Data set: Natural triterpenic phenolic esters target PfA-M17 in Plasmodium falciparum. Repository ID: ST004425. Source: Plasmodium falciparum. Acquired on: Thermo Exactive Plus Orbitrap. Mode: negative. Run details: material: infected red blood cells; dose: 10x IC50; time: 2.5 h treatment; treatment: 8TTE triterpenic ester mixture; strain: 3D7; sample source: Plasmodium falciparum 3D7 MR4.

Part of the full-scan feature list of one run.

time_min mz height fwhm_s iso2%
20.15 526.457 6.5e5 25 -
20.15 297.206 5.2e5 4 -
20.16 338.269 1.6e6 10 -
20.16 346.238 1.1e6 4 -
20.16 320.306 5.9e5 6 -
20.16 350.280 5.8e5 7 -
20.16 481.363 4.7e5 14 -
20.17 393.275 4.6e6 8 -
20.17 554.525 1.8e6 6 -
20.17 453.296 1.7e6 7 -
20.17 391.272 1.1e6 6 -
20.17 433.344 8.6e5 4 -
20.17 448.306 8.5e5 4 -
20.17 251.176 7.3e5 4 -
20.17 567.436 7.1e5 4 -
20.17 312.181 6.5e5 32 -
20.17 460.330 5.9e5 5 -
20.17 447.285 4.6e5 24 -
20.17 307.202 4.6e5 7 -
20.17 268.227 4.2e5 4 -
20.18 371.290 4.1e6 12 -
20.18 262.180 3.0e6 4 -
20.18 296.222 2.4e6 13 -
20.18 313.213 1.4e6 9 -
20.18 378.264 1.3e6 6 -
20.18 484.374 1.1e6 6 -
20.18 654.541 8.7e5 4 -
20.18 745.500 8.2e5 68 -
20.18 454.353 6.9e5 4 -
20.18 351.236 5.8e5 13 -
20.18 400.233 5.4e5 6 -
20.19 509.358 2.3e6 7 -
20.19 328.248 1.5e6 6 -
20.19 361.249 1.3e6 13 -
20.19 297.254 1.2e6 16 -
20.19 256.191 9.9e5 6 -
20.19 391.259 7.7e5 29 -
20.19 429.368 7.6e5 7 -
20.19 455.421 7.4e5 10 -
20.19 311.270 7.1e5 4 -
20.19 482.358 6.7e5 6 -
20.19 424.353 5.7e5 5 -
20.19 464.300 5.5e5 7 -
20.19 609.519 4.9e5 3 -
20.19 565.420 4.9e5 6 -
20.19 380.327 4.9e5 7 -
20.19 424.306 4.9e5 7 -
20.19 445.352 4.8e5 3 -
20.20 405.275 1.7e6 18 -
20.20 330.264 7.2e5 6 -
20.20 503.394 5.0e5 4 -
20.20 497.395 4.7e5 9 -
20.21 465.368 3.7e6 5 -
20.21 380.243 1.6e6 6 -
20.21 434.290 1.2e6 4 -
20.21 450.346 1.0e6 6 -
20.21 398.290 8.7e5 30 -
20.21 469.436 6.7e5 10 -
20.21 339.301 6.6e5 7 -
20.21 491.288 5.7e5 8 -
20.21 368.291 4.4e5 5 -
20.22 429.295 3.7e6 8 -
20.22 405.251 2.0e6 7 -
20.22 412.269 2.0e6 6 -
20.22 277.228 9.9e5 4 -
20.22 474.390 9.3e5 6 -
20.22 326.221 6.8e5 5 -
20.22 447.322 6.6e5 6 -
20.22 407.248 6.1e5 6 -
20.22 457.327 5.7e5 49 -
20.23 390.265 1.2e6 5 -
20.23 399.257 1.0e6 10 -
20.23 515.332 7.0e5 8 -
20.23 596.426 5.6e5 8 -
20.24 533.431 3.9e6 4 -
20.24 302.188 3.3e6 6 31
20.24 408.274 3.1e6 5 -
20.24 435.285 2.8e6 7 -
20.24 473.277 1.9e6 7 34
20.24 313.249 1.9e6 6 -
20.24 437.301 1.7e6 38 -
20.24 400.325 1.5e6 10 -
20.24 455.311 1.4e6 26 -
20.24 373.261 1.4e6 5 -
20.24 337.285 1.3e6 22 -
20.24 310.238 1.2e6 9 -
20.24 386.301 1.1e6 7 -
20.24 493.363 9.2e5 8 -
20.24 497.322 8.1e5 6 -
20.24 349.225 5.3e5 7 -
20.24 408.311 4.9e5 4 -
20.24 593.525 4.7e5 4 -
20.24 551.478 4.6e5 4 -
20.24 459.368 4.2e5 5 -
20.25 345.230 2.8e6 5 32
20.25 252.160 1.1e6 7 -
20.25 362.253 5.4e5 5 -
20.27 537.426 4.1e6 4 -
20.27 463.316 3.9e6 6 -
20.27 371.254 2.9e6 7 -
20.27 387.285 2.2e6 8 -
20.27 416.264 1.8e6 10 -
20.27 469.327 1.4e6 15 -
20.27 439.272 1.1e6 4 31
20.27 553.421 8.9e5 10 -
20.27 640.489 7.0e5 6 -
20.27 444.307 6.9e5 6 -
20.27 360.252 5.5e5 4 -
20.27 347.210 5.4e5 5 -
20.27 255.207 5.1e5 12 -
20.27 622.478 5.0e5 6 -
20.28 350.233 2.7e6 13 -
20.28 570.447 2.0e6 3 -
20.28 580.468 8.3e5 3 -
20.28 401.264 7.9e5 5 -
20.28 449.337 4.6e5 11 -
20.29 624.494 1.9e6 4 -
20.29 484.410 1.5e6 8 -
20.29 376.231 1.2e6 6 -
20.29 347.233 1.0e6 5 -
20.29 375.234 6.3e5 4 -
20.29 334.238 2.1e6 5 -
20.29 383.327 4.8e5 6 -
20.29 703.455 4.2e5 3 -
20.30 619.434 2.4e6 4 -
20.30 375.264 2.3e6 5 -
20.30 329.243 1.2e6 7 -
20.31 398.254 4.5e6 10 -
20.31 326.305 2.8e6 33 -
20.31 422.290 1.4e6 10 -
20.31 424.342 1.0e6 7 -
20.31 410.301 7.6e5 12 -
20.31 410.290 5.5e5 7 -
20.31 370.270 4.5e5 7 -
20.32 433.246 1.2e6 4 31
20.32 443.384 6.5e5 6 -
20.33 414.332 6.6e5 7 -
20.33 568.468 5.4e5 6 -
20.34 333.231 3.9e6 5 -
20.34 466.363 1.3e6 5 -
20.34 335.228 1.3e6 5 -
20.34 346.201 1.3e6 7 -
20.34 415.353 6.6e5 12 -
20.34 416.300 4.6e5 10 -
20.35 332.223 4.7e6 6 -
20.35 250.180 1.1e6 13 -
20.35 368.199 5.9e5 5 -
20.36 568.540 1.0e6 8 -
20.37 401.301 3.9e6 7 -
20.37 341.280 1.8e6 7 -
20.37 461.301 1.5e6 10 -
20.37 375.241 1.5e6 6 31
20.37 465.295 1.4e6 6 -
20.37 638.509 8.7e5 4 -
20.37 623.462 6.2e5 4 -
20.37 331.259 5.0e5 6 -
20.37 377.257 4.9e5 10 -
20.37 442.327 4.3e5 20 -
20.38 302.233 3.1e6 5 -
20.38 349.249 2.0e6 7 -
20.38 437.337 1.8e6 6 -
20.38 320.222 1.4e6 13 -
20.38 694.535 1.2e6 4 -
20.38 297.152 1.0e6 7 -
20.38 267.207 9.6e5 9 -
20.38 279.243 9.3e5 4 -
20.38 680.520 8.9e5 4 -
20.38 451.353 8.6e5 8 -
20.38 446.273 8.5e5 6 -
20.38 710.530 7.0e5 4 -
20.38 525.426 4.7e5 4 -
20.39 263.164 1.0e6 11 -
20.39 364.260 5.8e5 5 -
20.39 381.311 4.5e5 8 -
20.41 265.180 4.7e5 5 -
20.42 400.269 5.5e5 12 -
20.43 298.238 1.2e6 7 -
20.44 343.295 4.1e6 7 -
20.44 269.211 8.2e5 6 -
20.45 368.243 3.4e6 6 -
20.45 438.358 2.9e6 7 -
20.45 419.291 1.7e6 8 -
20.45 404.220 5.2e5 5 -
20.46 397.306 3.4e6 6 -
20.46 407.290 2.4e6 6 -
20.46 393.348 1.1e6 5 -
20.46 819.593 1.1e6 68 -
20.46 254.248 9.1e5 5 -
20.46 436.269 4.8e5 8 -
20.46 475.317 4.2e5 12 -
20.47 373.262 1.2e6 5 29
20.47 451.280 5.9e5 6 -
20.47 427.236 5.7e5 5 -
20.47 471.342 5.2e5 8 -
20.48 425.337 3.6e6 5 -
20.48 467.311 1.0e6 8 -
20.48 371.327 9.6e5 5 -
20.48 537.389 6.4e5 11 -
20.48 428.264 5.7e5 10 -
20.48 457.400 4.3e5 19 -
20.49 365.280 3.7e6 6 -
20.49 818.589 2.2e6 64 -
20.49 414.296 2.0e6 7 -
20.49 355.296 1.7e6 7 -
20.49 481.400 1.3e6 11 -
20.49 401.257 1.1e6 6 34
20.49 320.199 6.9e5 5 -
20.49 447.306 6.1e5 7 -
20.49 846.620 4.5e5 62 -
20.51 403.272 7.3e5 12 -
20.51 447.322 4.2e5 10 -
20.52 387.286 1.7e6 7 61
20.52 367.295 1.0e6 14 -
20.52 305.175 6.7e5 5 -
20.52 346.238 5.3e5 6 -
20.52 363.241 4.5e5 5 -
20.52 265.228 4.2e5 7 -
20.53 455.421 1.7e6 11 -
20.53 479.311 8.1e5 28 -
20.53 535.374 5.4e5 7 -
20.53 327.264 5.2e5 6 -
20.54 300.217 1.5e6 6 -
20.55 477.332 7.7e5 14 -
20.56 346.259 3.7e6 6 -
20.56 416.264 1.4e6 7 -
20.56 366.264 8.6e5 12 -
20.57 454.328 8.9e5 7 -
20.57 407.267 5.3e5 8 -
20.57 333.239 4.7e5 5 -
20.57 473.277 4.4e5 8 -
20.58 309.173 1.3e6 5 -
20.58 491.348 6.0e5 10 -
20.58 461.322 4.9e5 5 -
20.58 634.150 4.3e5 8 -
20.59 676.160 1.1e6 10 -
20.59 415.353 7.6e5 6 -
20.59 316.248 4.5e5 6 -
20.59 411.358 3.9e6 6 -
20.59 414.332 3.1e6 6 -
20.59 453.332 2.3e6 20 -
20.59 354.312 1.6e6 5 -
20.59 390.288 1.4e6 5 -
20.59 256.191 1.1e6 5 -
20.59 447.334 9.2e5 6 24
20.59 392.243 8.5e5 6 -
20.59 271.227 7.4e5 6 -
20.60 523.374 4.3e6 7 -
20.60 370.259 2.6e6 6 -
20.60 383.291 2.4e6 14 -
20.60 431.283 1.1e6 10 -
20.60 476.384 1.0e6 6 -
20.60 331.238 6.7e5 6 -
20.60 511.374 6.0e5 17 -
20.60 333.254 5.5e5 16 -
20.61 389.257 2.8e6 5 33
20.61 262.180 1.6e6 4 -
20.61 252.160 1.4e6 5 -
20.61 307.238 1.1e6 6 -
20.61 403.236 9.9e5 7 30
20.61 440.312 6.6e5 5 -
20.61 498.426 4.9e5 22 -
20.62 385.342 3.5e6 5 -
20.62 449.301 1.8e6 6 -
20.62 447.359 7.3e5 6 -
20.62 443.311 7.0e5 49 -
20.62 368.262 6.4e5 6 -
20.62 485.277 4.2e5 4 -
20.63 322.238 1.0e6 11 -
20.63 321.254 8.1e5 4 -
20.63 279.163 4.8e5 4 -
20.64 361.262 3.2e6 5 34
20.64 269.223 3.0e6 8 -
20.64 348.253 2.4e6 7 -
20.64 352.248 2.2e6 7 -
20.64 459.298 1.0e6 15 31
20.64 792.573 4.6e5 59 -
20.65 325.285 3.4e6 4 -
20.65 417.321 1.7e6 15 -
20.65 388.225 1.1e6 4 36
20.65 440.300 6.8e5 5 -
20.65 358.278 5.9e5 8 -
20.65 473.322 4.5e5 24 -
20.67 386.290 3.8e6 6 -
20.67 445.306 1.1e6 10 15
20.67 440.320 7.9e5 14 -
20.67 416.320 6.9e5 13 -
20.68 311.168 1.8e6 8 -
20.68 306.243 4.4e5 10 -
20.69 430.280 4.3e6 10 -
20.69 264.196 1.7e6 6 -
20.69 452.385 1.4e6 6 -
20.69 334.286 5.8e5 8 -
20.69 406.236 5.7e5 6 -
20.69 389.290 4.2e5 9 -
20.70 379.296 8.0e5 13 -
20.72 357.239 1.8e6 5 -
20.72 390.264 1.5e6 5 -
20.72 353.199 7.1e5 5 -
20.73 413.337 1.5e6 10 -
20.73 379.259 1.2e6 6 -
20.73 439.280 8.9e5 6 -
20.73 413.374 8.1e5 10 -
20.73 439.353 5.4e5 7 -
20.74 466.363 9.4e5 5 -
20.74 399.322 4.2e6 14 -
20.77 433.307 3.6e6 5 -
20.77 449.301 2.6e6 6 -
20.77 477.315 1.5e6 5 -
20.77 258.206 1.5e6 5 -
20.77 407.267 1.4e6 5 29
20.77 403.295 1.3e6 10 -
20.77 476.318 6.7e5 5 -
20.77 485.277 6.4e5 6 -
20.77 293.186 6.1e5 5 -
20.78 743.588 1.2e6 4 -
20.78 432.311 8.7e5 5 -
20.78 380.280 7.7e5 8 -
20.78 598.442 4.6e5 5 -
20.79 373.262 8.7e5 9 40
20.80 334.238 2.4e6 5 -
20.80 741.613 7.4e5 5 -
20.80 373.306 5.4e5 6 -
20.80 397.225 4.9e5 4 -
20.81 414.285 7.9e5 14 -
20.81 327.264 4.7e5 16 -
20.82 481.327 2.5e6 6 -
20.82 457.283 6.6e5 7 -
20.82 656.520 4.3e5 7 -
20.83 359.254 4.0e6 6 -
20.83 392.243 1.0e6 5 -
20.83 378.337 4.8e5 7 -
20.84 337.285 1.6e6 12 -
20.84 445.306 1.4e6 6 -
20.84 458.314 5.8e5 9 -
20.85 389.250 1.0e6 5 -
20.85 456.344 5.6e5 6 -
20.86 412.269 3.7e6 5 -
20.86 346.240 2.7e6 4 -
20.86 517.369 2.5e6 23 7
20.86 390.247 2.1e6 4 -
20.86 653.520 1.3e6 4 -
20.86 404.268 1.3e6 5 28
20.86 569.452 6.8e5 4 -
20.87 451.317 1.4e6 27 -
20.87 447.335 7.1e5 16 27
20.87 516.373 6.8e5 23 -
20.87 438.333 4.6e5 7 -
20.88 453.332 3.0e6 7 -
20.88 407.327 2.4e6 8 -
20.88 482.358 8.2e5 9 -
20.88 324.253 6.0e5 10 -
20.88 692.556 5.3e5 4 -
20.89 411.358 1.4e6 7 -
20.89 269.223 1.1e6 4 -
20.89 596.572 4.7e5 6 -
20.89 447.306 1.3e6 6 -
20.90 429.332 2.4e6 6 -
20.91 342.264 2.6e6 6 -
20.91 443.303 2.3e6 7 27
20.91 421.379 7.6e5 10 -
20.91 445.291 4.2e5 4 -
20.92 430.280 2.9e6 5 -
20.92 443.384 1.8e6 4 -
20.92 481.400 1.5e6 7 -
20.92 336.254 1.3e6 6 -
20.92 373.270 8.2e5 5 -
20.93 691.572 1.1e6 4 -
20.93 568.468 6.9e5 8 -
20.93 580.467 5.5e5 4 -
20.94 567.484 3.6e6 4 -
20.94 389.263 1.7e6 4 -
20.94 344.259 1.2e6 4 88
20.94 435.285 1.2e6 5 46
20.94 388.266 7.9e5 4 -
20.94 369.311 6.3e5 7 -
20.94 510.390 5.6e5 6 -
20.94 250.144 5.5e5 4 -
20.94 305.211 4.3e5 8 -
20.94 637.525 4.3e5 4 -
20.94 512.405 4.2e5 7 -
20.94 321.212 4.2e5 4 -
20.95 334.238 3.5e6 6 -
20.95 319.215 1.2e6 5 -
20.95 760.511 9.1e5 73 -
20.95 363.241 6.0e5 6 -
20.95 417.288 5.6e5 8 -
20.95 284.237 4.9e5 4 -
20.95 295.227 4.3e5 9 -
20.96 483.379 1.4e6 6 -
20.96 578.488 6.9e5 5 -
20.96 493.363 6.3e5 15 -
20.96 624.530 6.1e5 5 -
20.96 262.180 5.6e5 6 -
20.96 459.335 5.0e5 5 -
20.96 739.598 4.9e5 6 -
20.96 267.196 4.2e5 9 -
20.97 376.261 1.2e6 5 -
20.98 512.442 6.8e5 10 -
20.98 431.339 5.0e5 5 -
20.98 429.368 4.5e5 5 -
